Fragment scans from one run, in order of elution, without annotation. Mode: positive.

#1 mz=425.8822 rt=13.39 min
strong (>30%): 255.1570 283.1108 379.2886 381.2783 407.2676 409.2545
medium (5-30%): 159.1310 171.1077 197.0725 239.1157 241.1392 253.1742 256.1487 257.1565 273.1691 281.1214 284.1557 285.1313 295.1154 299.1664 301.1154 309.1669 313.1299 323.2155 327.2057 337.1993 338.1161 339.1992 355.2140 363.3518 364.3336 380.2311 383.2390 397.2520 406.2506 408.2863

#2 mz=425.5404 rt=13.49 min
strong (>30%): 283.1338 406.3121 407.2835 408.2375
medium (5-30%): 197.0722 211.1232 239.1039 244.1493 247.1426 251.1431 253.1109 254.2091 255.1680 256.1686 259.1626 265.1826 268.0733 281.1251 284.1064 297.1689 299.0106 301.1034 303.1606 311.1672 337.2338 355.1946 365.1154 366.2019 379.2879 381.3197 382.3033 383.3537 391.2335 392.1934 405.1272 409.2438

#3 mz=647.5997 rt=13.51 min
strong (>30%): 441.2814 527.3400 528.3109
medium (5-30%): 235.0156 291.0800 347.1308 385.2210 442.2529 529.3557 567.3287 591.2974 592.2864 601.3018 603.2998 628.3817 629.3010 630.3168 645.3397
weak (<5%): 239.1081 329.1019 367.1649 386.1926 391.1939 403.1965 423.1978 489.3239 543.3325 568.3597 602.4427 604.2902 611.3040 613.3705 614.3106 627.4487 628.0142 631.2953

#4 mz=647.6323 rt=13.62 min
strong (>30%): 385.2044 441.2660 527.3550 528.3383
medium (5-30%): 234.9996 291.0692 329.1473 347.1938 386.2149 442.2074 535.3313 567.2971 591.3464 592.2550 603.2848 613.2226 628.3945 629.2783 630.2923 645.3851
weak (<5%): 292.0585 324.9358 330.0617 473.3502 475.3454 483.2975 489.2584 529.3611 548.4752 592.4637 593.3795 601.2582 602.2697 611.3236 629.5114 632.7169

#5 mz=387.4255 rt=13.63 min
strong (>30%): 341.3167
medium (5-30%): 232.9895 240.9922 254.1048 255.1253 267.2104 342.3178
weak (<5%): 123.1137 137.1808 166.9769 209.0284 242.9308 247.0110 248.9982 296.3125

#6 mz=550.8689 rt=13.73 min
strong (>30%): 294.2703
medium (5-30%): 282.2059 295.2372 300.2387 532.4106
weak (<5%): 264.2571 265.2753 283.2297 301.1843 532.5466 533.5143

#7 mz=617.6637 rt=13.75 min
strong (>30%): 421.2410 489.3081 499.3614 599.1972
medium (5-30%): 218.2717 286.1156 321.1472 323.0697 335.1470 349.1818 377.1678 393.1230 413.3663 421.9280 437.2170 439.2405 447.2664 454.9911 459.0993 469.3674 482.1781 486.2093 498.3194 511.2093 517.2406 526.1469 551.7136 557.3673 559.2093 573.3646 574.5514 597.7727 601.1411 601.3965 606.6891 607.3969

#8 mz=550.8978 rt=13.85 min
strong (>30%): 294.2816
medium (5-30%): 282.2513 295.2745 300.2680 532.4631
weak (<5%): 264.2146 301.2405 405.3060 503.1190 507.3546 513.3389 514.1094 523.5522 531.2860 533.4178 534.4388

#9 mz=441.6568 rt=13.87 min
strong (>30%): 149.0508 161.0764 173.0522 175.1696 177.2182 187.1280 189.1138 191.1344 207.0849 214.0220 215.0854 216.1434 217.1423 229.1184 231.1373 233.1914 235.2245 236.1712 247.2232 259.2274 283.1577 285.2947 286.1372 288.1648 289.0277 289.2456 315.2994 344.2406 370.2017 395.3184 405.0227 421.4130 422.2938 423.3565 424.2281 425.1415

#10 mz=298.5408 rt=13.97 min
strong (>30%): 154.0844 204.9956 211.2092 255.7407 279.1389 281.1014 283.0532
medium (5-30%): 141.9853 252.8333 254.2404 267.0520 269.2393 279.3439

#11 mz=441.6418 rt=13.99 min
strong (>30%): 185.0273 259.2104 315.2051 343.0508 395.3783 422.3769 423.2945 424.4295
medium (5-30%): 163.1231 173.0905 191.1075 197.9969 199.0533 213.1136 215.1290 215.9830 241.1796 242.1397 254.1393 309.3508 319.2332 337.2042 339.0524 341.1458 353.1339 356.2078 368.1247 380.3807 382.2663 405.3522 407.3043 412.2241 417.6781 421.9172 423.7533 425.1987

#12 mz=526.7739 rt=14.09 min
strong (>30%): 270.2545
medium (5-30%): 271.2493 282.2183 300.2574 508.4926
weak (<5%): 301.2701

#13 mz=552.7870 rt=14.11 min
strong (>30%): 296.2488
medium (5-30%): 282.2843 297.3163 300.2609 534.4396
weak (<5%): 283.2947 298.2665 301.2314 477.3574 535.5009

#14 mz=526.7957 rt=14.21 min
strong (>30%): 270.2635
medium (5-30%): 271.3088 282.2714 300.2744 327.1779 508.4663 509.3279
weak (<5%): 283.2177 297.1415 301.2548 509.6093

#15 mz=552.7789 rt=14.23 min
strong (>30%): 296.2776 297.2561
medium (5-30%): 282.3536 298.2749 300.2647 301.2452 473.2816 477.3536 534.4858 535.3707 536.3291
weak (<5%): 239.1352 268.1867 270.1721 271.1519 283.2499 288.1500 311.2535 327.2525 339.1445 343.3145 372.1942 413.2556 415.3113 423.3560 426.1779 433.1711 435.3019 438.4281 465.1835 478.3405 479.2088 507.2573 509.1793 515.3524 534.8517

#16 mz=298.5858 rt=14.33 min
strong (>30%): 113.0842 142.0531 165.2159 183.0218 199.1471 206.9280 221.0531 236.9905 261.2580 278.7536 278.9635
medium (5-30%): 139.1768 168.0219 181.0169 200.0219 209.8973 226.1824 253.1449 254.1154 267.2673 268.0211 281.3016 282.3334
weak (<5%): 184.0710

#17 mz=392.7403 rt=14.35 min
strong (>30%): 149.0039 279.0637
medium (5-30%): 112.9279 150.0267 167.0337 177.0970 259.7165 260.2136 260.7874 267.1180 268.1382 269.1791 279.7845 281.1641 309.2654 373.2167
weak (<5%): 113.1231 145.1084 183.9750 195.0714 217.0691 249.1021 259.9521 263.0746 265.0866 291.1038 296.1347 306.8888 307.0930 333.0247 347.1228 348.2131 374.1840 375.4148 376.2569 383.0220

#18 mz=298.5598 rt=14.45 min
strong (>30%): 270.2407 281.0532
medium (5-30%): 166.0844 252.8078 271.2721
weak (<5%): 210.1031

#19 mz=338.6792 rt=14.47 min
strong (>30%): 303.2963 321.2934
medium (5-30%): 121.1173 135.1446 139.1588 149.1413 163.1309 177.1342 184.1897 205.1903 240.2198 268.2039 282.3209 304.3520 322.2891
weak (<5%): 107.1151 109.1214 111.1084 114.0604 151.0502 153.0392 165.0809 191.1637 198.1314 212.1706 221.1570 226.1855 233.2438 247.2417 251.1354 254.2077 255.3214 265.2670 279.3287 319.1651 320.3056

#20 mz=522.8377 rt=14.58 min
strong (>30%): 270.2978 298.3515 477.3278
medium (5-30%): 226.1948 239.1712 266.1321 271.3132 283.0989 297.1587 299.3260 322.1602 351.2032 365.2049 367.2445 377.2093 391.1206 395.1432 407.2926 433.1653 440.0050 454.1174 461.3379 463.2892 465.3022 473.4908 475.1774 476.1553 478.1867 478.4330 503.2921 504.2032 505.1853 506.3015
weak (<5%): 320.2983 379.2305 455.2871

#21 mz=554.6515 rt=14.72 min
strong (>30%): 298.3205 299.3304
medium (5-30%): 270.2922 300.2440 301.3228 536.5356 537.3597 552.6772
weak (<5%): 327.1599 423.2715

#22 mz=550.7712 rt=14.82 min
strong (>30%): 298.3512 535.3986
medium (5-30%): 299.3047
weak (<5%): 299.0516 321.0737 393.0793 394.1020 423.1214 433.2114 461.2958 465.2478 466.1455 483.2166 499.8973 531.4402 533.3480 534.8731

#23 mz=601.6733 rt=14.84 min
strong (>30%): 293.1527 415.1366 419.3071 583.3011 584.3481
medium (5-30%): 233.0215 283.2069 311.8971 317.1932 328.0532 347.2109 373.1780 383.2406 432.3057 442.1794 469.2219 475.2573 478.8420 485.4600 489.2925 515.2764 527.3372 534.8995 542.3030 544.8030 555.1457 555.7097 557.3650 558.4274 561.3655 568.2194 570.2095 582.4384 583.0585 583.5190 585.0823

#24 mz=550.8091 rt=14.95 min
strong (>30%): 298.3177
medium (5-30%): 271.0284 294.1932 299.3199 305.3157 365.2202 376.2058 379.1318 393.1200 394.1198 419.3113 420.2255 425.2549 465.1628 477.2244 477.5742 505.3727 531.4406 532.3826 533.3408 535.3898
weak (<5%): 269.1156 277.0851 287.0594 296.2873 377.2075 392.3087 423.1801 463.2899 466.1853 489.0983 491.1700 504.2304 514.2413 516.2540 528.1578

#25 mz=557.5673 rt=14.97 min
strong (>30%): 371.1722 539.3190
medium (5-30%): 177.0580 222.9846 247.1424 257.2701 283.1917 297.1611 298.2526 299.2735 301.2288 301.9929 303.1261 337.0424 359.1216 409.7415 455.4582 473.2207 486.3968 488.1306 489.3684 491.0225 493.3344 496.2592 499.3158 509.3053 510.2276 511.2536 512.1774 513.3340 537.4886 538.3865 540.1665 540.3734 540.8040 541.3187

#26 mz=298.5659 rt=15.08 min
strong (>30%): 242.0532 254.1523 263.2095 268.2210 282.3347
medium (5-30%): 279.1110 280.1461

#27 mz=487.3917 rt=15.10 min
strong (>30%): 264.1633 305.1021 401.2078 429.2702 430.2827 443.2795 469.2242 471.2186 485.3520
medium (5-30%): 185.0871 190.0250 191.1070 208.0031 229.0742 235.0756 260.9522 291.1589 301.2390 315.0592 316.1702 348.1400 359.0570 395.3967 409.3068 413.3552 426.1501 431.2572 441.3212 441.6686 444.7435 467.3339 469.4734 470.2333 475.5260 479.5220 483.3658

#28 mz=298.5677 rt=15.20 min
strong (>30%): 197.1156 251.0848 260.9913 279.1964
medium (5-30%): 156.1472 240.2868 246.1782 280.1776 281.2096

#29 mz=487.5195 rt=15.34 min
strong (>30%): 205.0708 215.1376 264.0737 305.1341 306.1929 315.1381 316.1048 372.2333 396.0532 425.1854 429.2728 431.1940 441.3653 443.2117 468.2873 469.1688 470.2989 471.2528 472.2758 485.3206
medium (5-30%): 229.1573 272.9905 317.2422 327.2336 337.2105 343.1392 367.2524 373.1588 375.0947 376.0889 415.0874 428.4906 430.3260 446.4661 447.9308 475.8361

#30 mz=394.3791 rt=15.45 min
strong (>30%): 134.1056 268.1557 269.1526
medium (5-30%): 173.0683 199.1290 211.1314 251.1606 252.1624 253.1135 267.1296 270.1940 283.2419 309.1478 322.2408 323.1959 324.2865 335.2084 336.1918
weak (<5%): 135.1399 159.0782 171.0707 185.1628 201.0544 209.1425 213.1573 215.1806 225.1041 227.1909 239.1222 265.0916 282.1155 291.2439 337.1528 375.1730 375.3881 376.2816

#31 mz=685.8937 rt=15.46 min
strong (>30%): 511.1470 515.2760 681.4611 683.2848
medium (5-30%): 268.9280 355.0531 364.9905 405.1520 405.3702 428.2984 439.1469 443.1779 456.2403 460.1781 467.4990 493.3654 512.1157 514.6913 515.4926 516.2402 523.3967 528.2094 545.3364 597.0585 603.3986 615.6081 616.3911 621.3367 627.3997 629.1473 639.4943 640.2738 645.6163 669.1638 682.2409 684.2350

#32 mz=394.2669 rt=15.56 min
strong (>30%): 268.1385 269.1347
medium (5-30%): 134.0909 199.0791 211.1275 227.1025 251.1112 267.1338 283.2149 323.1790 335.2084 336.2701 375.2765
weak (<5%): 135.1695 171.0454 200.0980 209.0497 212.0908 225.0094 239.1018 241.1002 252.1435 265.2270 270.0570 280.3456 282.1455 291.2169 297.1529 309.1825 322.2621 324.2258 377.2700

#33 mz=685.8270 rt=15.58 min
strong (>30%): 513.0996 515.1921 545.4282 572.3060 615.4649 616.2106 648.0310 668.3695 681.5361 683.3966
medium (5-30%): 214.9590 228.9592 235.1782 272.9907 329.1233 357.0527 367.1779 369.0221 407.1786 457.4280 503.1779 513.9900 529.4588 531.7405 533.7714 555.4277 569.0244 571.3693 597.2407 622.1781 628.2416 630.4282 641.3976 680.3154 683.5724 684.2403

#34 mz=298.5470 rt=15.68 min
strong (>30%): 231.0529 270.1829
medium (5-30%): 144.0834 238.1158 269.1158 279.0222
weak (<5%): 281.1049

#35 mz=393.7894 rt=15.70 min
strong (>30%): 134.1179 268.1447 269.1609
medium (5-30%): 171.0681 199.0537 211.1467 225.1158 227.1424 251.1186 252.1152 253.0707 267.1594 270.1532 283.2101 291.1891 309.1932 322.2368 323.2379 335.2405 337.2730 375.2639 377.2477
weak (<5%): 135.1148 149.0655 157.0897 173.0750 195.1025 200.1270 213.1253 254.1653 265.1129 281.0994 297.1944 305.2233 308.2086 336.2068

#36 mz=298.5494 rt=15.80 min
strong (>30%): 111.9501 214.8977 240.1161 252.0226 254.2313 268.1155 268.3381 270.0215
medium (5-30%): 111.0525 207.2093 253.2719
weak (<5%): 231.0166

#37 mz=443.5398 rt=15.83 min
strong (>30%): 147.1572 159.1043 161.0817 173.1852 189.0752 217.1103 229.0126 231.0749 247.0953 261.1165 288.0543 312.2225 315.0802 337.0650 357.1586 383.2714 385.2603 386.2584 397.2098 399.1462 423.3023 424.1450 424.9627 425.2470 427.2798 441.3822
medium (5-30%): 130.9684 144.0530 271.2275 275.0969 293.1673 367.2097 373.1158 381.2279 387.3760 395.4747

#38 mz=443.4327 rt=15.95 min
strong (>30%): 162.9778 174.1666 175.0689 196.9735 201.1625 246.9982 261.0557 263.0214 297.1767 301.1589 306.8163 311.2332 312.2370 314.2234 315.1956 324.2601 367.2969 384.2950 385.2788 397.3150 398.9554 399.2538 425.3167 427.2955 441.3969
medium (5-30%): 175.9593 217.1550 232.0993 271.0836 283.0434 325.3395 344.1143 373.0844 379.2349 382.2780 426.3569

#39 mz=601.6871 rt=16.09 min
strong (>30%): 349.1328 415.1629 433.2036 583.3871 585.2814 599.5103
medium (5-30%): 221.0578 254.9286 283.1495 307.1451 416.1299 431.3195 434.1151 459.2765 461.3527 467.0193 471.2060 472.2218 473.3690 513.2986 517.5857 526.2894 533.1863 541.2163 542.2142 543.4556 545.3613 556.3212 557.4382 558.3751 559.2917 565.4033 576.3051 582.4651 584.4054 590.7405

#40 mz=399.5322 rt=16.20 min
strong (>30%): 147.0505 199.0123 217.0323 283.1465 296.2941 299.0835 311.2598 341.2023 355.1315
medium (5-30%): 119.0574 149.0508 195.9908 228.1781 229.2672 231.0951 233.2098 240.0858 253.1453 273.1160 296.9426 298.3576 300.1086 313.1794 315.1469 327.2172 328.2081 331.6782 340.1826 342.1450 353.3525 380.3180 381.1955 381.4308 381.7462 382.1947 383.1920

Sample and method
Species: Fungi
Mass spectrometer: amaZon X
Preparation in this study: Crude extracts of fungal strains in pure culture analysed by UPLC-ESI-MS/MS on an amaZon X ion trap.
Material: crude extract of pure fungal culture
Setting: root endosphere isolate
Method: UPLC-ESI-MS/MS, amaZon X
Dataset: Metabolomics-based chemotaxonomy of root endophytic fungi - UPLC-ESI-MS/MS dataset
